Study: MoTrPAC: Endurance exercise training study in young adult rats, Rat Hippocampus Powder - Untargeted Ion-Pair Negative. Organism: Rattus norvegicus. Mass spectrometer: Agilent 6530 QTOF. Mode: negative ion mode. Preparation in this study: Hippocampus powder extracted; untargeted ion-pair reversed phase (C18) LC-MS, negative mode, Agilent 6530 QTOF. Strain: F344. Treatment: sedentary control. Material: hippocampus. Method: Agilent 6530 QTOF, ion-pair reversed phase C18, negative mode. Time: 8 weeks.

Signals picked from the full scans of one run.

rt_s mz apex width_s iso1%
143 849.350 1.4e3 5 -
143 645.174 1.3e3 6 -
143 796.248 1.3e3 7 -
143 200.056 1.1e3 11 -
143 569.188 1.1e3 5 -
143 687.156 1.1e3 5 -
143 694.206 1.1e3 8 -
143 683.275 1.1e3 6 -
143 617.110 1.1e3 14 -
143 784.298 9.8e2 8 -
143 725.177 9.8e2 9 -
143 931.352 9.5e2 8 -
143 379.175 9.4e2 7 -
143 854.176 9.2e2 8 -
143 689.294 9.1e2 6 -
144 402.159 3.2e3 10 -
144 359.150 3.1e3 8 -
144 447.172 2.9e3 13 -
144 558.165 2.3e3 9 -
144 536.059 2.0e3 13 -
144 360.999 2.0e3 15 -
144 649.196 1.8e3 8 -
144 827.216 1.5e3 4 -
144 815.262 1.5e3 5 -
144 653.200 1.1e3 6 -
144 630.112 1.1e3 9 -
144 807.181 1.1e3 8 -
144 513.082 1.1e3 9 -
144 980.287 1.1e3 6 -
144 670.214 1.0e3 7 -
144 443.002 9.4e2 14 -
144 574.097 9.3e2 8 -
145 625.201 3.7e3 11 -
145 643.174 2.7e3 15 -
145 662.189 2.0e3 12 -
145 572.101 1.8e3 16 -
145 432.074 1.6e3 11 -
145 701.091 1.5e3 9 -
145 550.218 1.5e3 8 -
145 707.204 1.5e3 10 -
145 540.044 1.4e3 8 -
145 325.066 1.4e3 14 -
145 683.125 1.4e3 7 -
145 564.181 1.4e3 6 -
145 117.929 1.4e3 23 -
145 656.176 1.3e3 7 -
145 659.138 1.2e3 12 -
145 738.182 1.2e3 9 -
145 705.133 1.1e3 15 -
145 744.181 9.6e2 7 -
146 472.125 4.1e3 12 -
146 478.142 4.0e3 13 -
146 401.052 2.3e3 11 -
146 576.111 2.3e3 12 -
146 543.050 2.1e3 12 -
146 647.182 2.0e3 13 -
146 674.144 1.6e3 11 -
146 483.055 1.3e3 13 -
146 99.926 1.3e3 30 -
146 514.074 1.2e3 12 -
146 696.122 1.1e3 10 -
146 407.068 1.1e3 9 -
146 528.068 1.1e3 12 -
147 509.114 3.4e3 10 27
147 554.128 3.0e3 15 -
147 512.080 2.2e3 13 -
147 560.147 1.6e3 14 -
147 500.126 1.3e3 15 -
147 658.113 1.1e3 8 -
147 446.066 1.1e3 10 -
147 545.046 1.0e3 11 -
147 776.128 9.4e2 5 -
147 878.256 9.2e2 7 -
147 288.076 9.2e2 10 -
148 359.004 3.2e3 12 -
148 470.056 1.5e3 19 -
148 591.116 1.5e3 11 -
148 628.039 1.3e3 13 -
148 616.074 1.1e3 15 -
148 729.185 9.6e2 11 -
149 534.080 2.8e3 10 -
149 134.047 2.4e3 11 -
149 423.033 2.2e3 14 -
149 505.036 2.0e3 12 -
149 452.084 1.9e3 27 -
149 588.067 1.5e3 13 -
149 585.099 1.4e3 12 -
149 587.040 1.3e3 9 -
149 618.060 1.2e3 9 -
149 546.043 1.2e3 27 -
149 577.109 1.1e3 5 -
150 441.007 1.9e3 11 -
150 710.038 1.5e3 10 -
150 516.991 1.3e3 15 -
150 523.010 1.1e3 12 -
151 620.987 1.3e3 5 -
152 538.996 1.7e3 15 -
152 627.018 1.0e3 14 -
152 728.032 9.1e2 6 -
153 556.970 2.0e3 17 -
153 545.014 1.4e3 11 -
153 540.963 1.1e3 6 -
154 130.945 2.4e3 35 -
154 714.959 1.2e3 12 -
154 540.971 1.1e3 9 -
154 516.953 9.6e2 18 -
155 217.004 1.9e3 20 -
155 552.057 1.4e3 17 -
155 738.952 1.2e3 14 -
155 640.964 1.2e3 10 -
155 576.939 1.1e3 18 -
156 463.011 1.8e3 18 -
156 638.967 1.6e3 6 -
156 598.960 9.1e2 14 -
157 456.995 1.5e3 16 -
157 558.967 1.5e3 14 -
157 374.994 1.0e3 15 -
157 720.968 9.9e2 10 -
157 636.969 9.2e2 8 -
158 580.986 1.0e3 12 -
159 574.950 1.1e3 18 -
159 562.985 1.0e3 19 -
160 216.854 2.2e3 30 -
160 480.985 1.6e3 19 -
160 656.946 1.5e3 11 -
160 299.005 1.3e3 18 -
160 734.924 9.1e2 18 -
161 381.008 1.0e3 20 -
180 574.944 9.7e2 10 -
181 129.061 1.2e3 9 -
182 1051.947 1.2e3 12 49
189 117.929 1.1e3 21 -
193 516.956 1.0e3 14 -
200 141.017 1.2e3 6 -
201 130.944 1.6e3 5 -
204 498.983 1.0e3 29 -
207 456.995 1.1e3 7 -
207 632.957 9.8e2 4 -
208 1079.942 1.6e3 13 -
208 614.926 9.1e2 7 -
209 158.939 3.7e3 32 15
209 217.003 1.5e3 7 -
214 522.063 1.2e3 3 -
215 353.028 1.4e3 12 -
217 366.999 4.7e3 11 33
218 184.972 4.3e3 16 -
218 100.934 3.0e3 22 -
218 181.977 1.5e3 8 -
218 415.130 1.4e3 14 -
219 98.026 1.5e3 11 -
219 436.109 1.1e3 20 -
220 147.050 3.8e3 11 -
220 227.961 3.6e3 22 -
220 243.977 1.3e3 8 -
220 133.924 1.3e3 15 -
222 315.081 1.5e3 33 -
222 148.051 1.2e3 8 -
223 293.099 1.3e3 9 -
224 128.036 4.8e3 9 13
224 185.971 1.4e3 16 -
224 346.012 1.1e3 14 -
225 478.099 1.3e3 17 -
226 216.962 2.3e3 14 -
226 369.001 9.7e2 19 -
227 267.073 1.8e3 7 -
227 130.929 9.1e2 14 -
228 165.960 1.2e3 17 -
228 349.019 1.2e3 19 -
230 202.983 1.0e3 12 -
234 371.001 9.1e2 15 -
235 337.063 1.3e3 34 -
236 678.064 1.4e3 19 -
237 515.046 1.1e3 21 -
237 982.997 9.5e2 41 -
238 718.018 1.0e3 10 -
239 700.046 1.6e3 15 54
239 540.034 1.0e3 8 40
239 147.049 1.0e3 5 -
240 707.061 9.9e2 10 -
241 909.033 9.9e2 10 67
241 537.027 9.8e2 15 -
242 903.019 1.3e3 5 -
243 925.002 9.3e2 10 43
243 913.044 9.1e2 10 -
244 722.026 9.9e2 16 74
245 429.138 1.7e3 5 -
248 158.940 1.8e3 9 -
248 216.855 1.5e3 4 -
252 1079.941 1.2e3 23 -
253 698.214 1.7e3 6 -
253 601.071 1.1e3 8 -
254 415.121 1.3e3 7 -
255 442.068 9.4e2 20 -
257 116.928 3.7e3 11 -
257 100.934 3.6e3 10 -
257 320.988 1.3e3 18 -
257 643.985 1.1e3 15 -
257 131.916 1.1e3 14 -
257 317.979 1.1e3 15 -
257 318.986 1.0e3 9 -
257 636.966 1.0e3 7 -
257 126.966 9.4e2 12 -
258 125.965 3.3e3 11 -
258 88.041 1.8e3 5 -
258 622.000 1.3e3 10 -
258 169.955 9.8e2 8 -
258 229.961 9.4e2 9 -
259 133.924 1.1e3 12 -
259 982.989 9.5e2 9 -
260 436.052 3.5e3 11 15
260 101.933 9.6e2 11 -
261 303.015 9.4e2 14 -
266 498.173 2.2e3 10 36
268 1037.932 2.4e3 36 44
268 365.137 1.5e3 9 -
273 194.907 1.1e3 8 -
275 216.854 1.1e3 23 -
280 199.851 1.6e3 11 -
281 117.929 1.0e3 32 -
281 442.081 9.5e2 8 -
282 141.017 1.1e3 29 -
282 164.071 9.1e2 8 -
284 134.894 1.4e3 24 -
285 102.976 2.3e3 25 -
286 201.957 9.4e2 8 -
287 658.947 9.6e2 6 -
290 652.179 1.7e3 13 -
291 549.129 9.4e2 14 -
292 645.089 1.7e3 15 -
292 620.138 1.2e3 14 -
292 1013.155 9.5e2 7 -
293 605.036 4.7e3 16 35
293 428.027 4.1e3 16 22
293 975.206 3.7e3 9 31
293 569.102 3.4e3 12 -
293 997.189 1.5e3 11 44
293 627.016 1.4e3 17 -
293 603.041 1.3e3 14 33
293 634.153 1.2e3 12 -
294 118.925 1.6e3 31 -
295 660.052 1.6e3 8 -
297 447.921 9.2e2 5 -
301 234.976 9.3e2 30 -
302 132.923 9.1e2 22 -
304 159.942 1.1e3 9 -
307 130.945 2.0e3 16 -
307 529.925 1.0e3 15 -
310 933.159 1.4e3 13 33
312 742.145 1.2e3 8 -
313 543.020 1.4e3 12 -
314 891.114 3.8e3 9 32
314 913.095 1.2e3 12 -
314 966.003 9.5e2 33 -
315 544.980 1.5e3 12 38
315 467.037 1.2e3 13 -
316 558.991 1.1e3 15 -
317 1051.947 1.1e3 34 -
318 102.976 1.8e3 17 -
318 217.003 1.1e3 12 -
318 557.986 1.1e3 18 -
320 216.854 1.1e3 17 -
325 135.030 3.1e3 9 -
325 1056.032 1.0e3 8 -
326 217.952 9.1e2 8 -
327 634.001 9.1e2 4 -
328 241.012 9.5e2 10 -
330 1079.941 1.7e3 25 -
330 557.958 1.4e3 6 -
331 595.937 2.9e3 3 -
332 417.946 1.9e3 9 -
332 517.974 1.4e3 5 -
333 435.959 2.3e3 9 -
333 569.065 1.4e3 5 -
333 469.037 1.1e3 8 -
334 465.065 2.5e3 6 -
334 628.881 2.0e3 8 -
334 578.122 1.0e3 4 -
335 449.069 2.2e3 5 -
335 189.004 1.5e3 17 -
335 696.967 9.7e2 8 62
336 304.079 1.1e3 6 -
336 399.937 1.1e3 10 -
337 444.091 9.8e2 7 -
339 895.981 1.1e3 8 -
340 111.009 1.4e3 7 -
340 89.024 1.2e3 13 -
340 721.962 9.0e2 11 -
341 129.020 4.7e3 8 -
341 142.998 2.9e3 9 -
341 326.110 2.5e3 8 24
341 99.009 1.8e3 9 -
341 523.028 1.2e3 4 -
342 135.031 4.0e3 6 -
342 112.988 2.7e3 8 -
342 115.004 1.9e3 5 -
342 59.015 1.4e3 7 -
342 815.041 1.4e3 8 39
342 645.124 1.4e3 11 -
342 689.017 1.3e3 9 -
342 598.096 1.1e3 5 -
342 145.014 9.2e2 20 -
343 738.201 3.7e3 8 32
343 589.106 1.8e3 8 -
343 782.093 9.2e2 6 -
344 1088.326 2.4e3 6 50
344 1109.305 1.9e3 6 61
344 690.022 1.8e3 8 -
344 538.019 1.6e3 7 -
344 766.007 1.1e3 10 -
345 516.007 2.6e3 7 27
345 462.033 2.2e3 8 24
345 668.100 2.1e3 6 27
345 174.017 1.5e3 13 -
345 141.017 1.5e3 10 -
345 422.927 1.3e3 19 -
345 584.101 1.3e3 6 -
345 439.043 1.2e3 9 -
346 1041.041 2.5e3 3 -
346 645.119 1.2e3 13 -
346 525.044 1.1e3 12 -
346 496.025 1.0e3 10 -
346 607.964 1.0e3 6 -
347 805.984 4.9e3 4 -
347 1112.022 4.1e3 11 22
347 940.002 3.0e3 4 -
347 1096.022 2.0e3 6 -
347 1051.945 1.8e3 8 -
347 1080.944 1.3e3 4 -
350 343.027 1.2e3 3 -
350 405.028 1.1e3 6 -
351 57.036 1.9e3 12 -
351 423.039 1.6e3 6 -
351 441.051 1.2e3 5 -
352 401.057 3.2e3 8 15
352 1131.035 1.3e3 9 -
352 367.052 9.8e2 8 -
352 736.115 9.7e2 4 -
353 639.186 4.5e3 4 -
353 87.009 3.3e3 9 -
353 102.976 3.0e3 9 -
353 553.036 2.0e3 4 -
353 592.225 1.7e3 4 29
353 540.118 1.6e3 5 -
353 505.136 1.0e3 4 -
353 574.214 9.0e2 4 -
354 429.058 3.7e3 4 -
354 670.114 2.5e3 3 -
354 1135.333 2.3e3 8 60
354 1040.038 2.2e3 6 30
354 948.289 2.0e3 4 -
355 1130.033 2.7e3 10 -
355 383.047 1.7e3 8 -
355 419.069 1.6e3 8 -
356 722.989 3.7e3 6 -
356 504.052 3.0e3 4 -
356 800.003 2.5e3 3 21
356 787.841 1.8e3 3 -
356 850.895 1.3e3 4 -
356 1033.990 1.2e3 7 -
356 702.027 1.0e3 4 -
357 888.632 3.3e3 5 -
357 443.812 2.5e3 5 -
357 820.968 2.1e3 5 -
357 1017.968 2.0e3 6 -
357 602.028 1.4e3 5 -
357 343.021 1.3e3 4 -
357 294.928 1.2e3 9 -
357 625.014 1.0e3 5 -
357 119.035 9.5e2 7 -
357 544.795 9.5e2 4 -
358 684.831 3.4e3 4 -
358 737.743 3.2e3 4 -
358 790.655 1.7e3 5 -
358 414.860 1.3e3 6 -
358 708.789 1.0e3 3 -
359 510.858 1.9e3 7 -
359 512.835 1.8e3 5 -
359 608.836 1.0e3 7 -
360 618.161 2.8e3 4 -
360 412.882 2.8e3 9 -
360 526.825 2.8e3 13 -
360 716.139 1.7e3 5 19
360 314.905 1.7e3 10 -
360 590.094 1.5e3 4 -
360 216.928 9.7e2 10 -
361 343.995 2.3e3 13 -
361 291.084 2.0e3 8 -
361 759.725 1.8e3 7 -
361 857.701 1.6e3 11 -
361 836.099 1.4e3 4 -
362 624.801 4.0e3 11 -
362 428.849 1.9e3 9 -
362 611.145 1.4e3 12 -
362 388.066 1.0e3 6 -
363 956.975 3.6e3 25 -
363 434.865 1.6e3 9 -
363 956.679 1.4e3 6 -
363 728.794 1.3e3 7 -
363 389.063 1.1e3 7 -
363 977.659 9.3e2 11 -
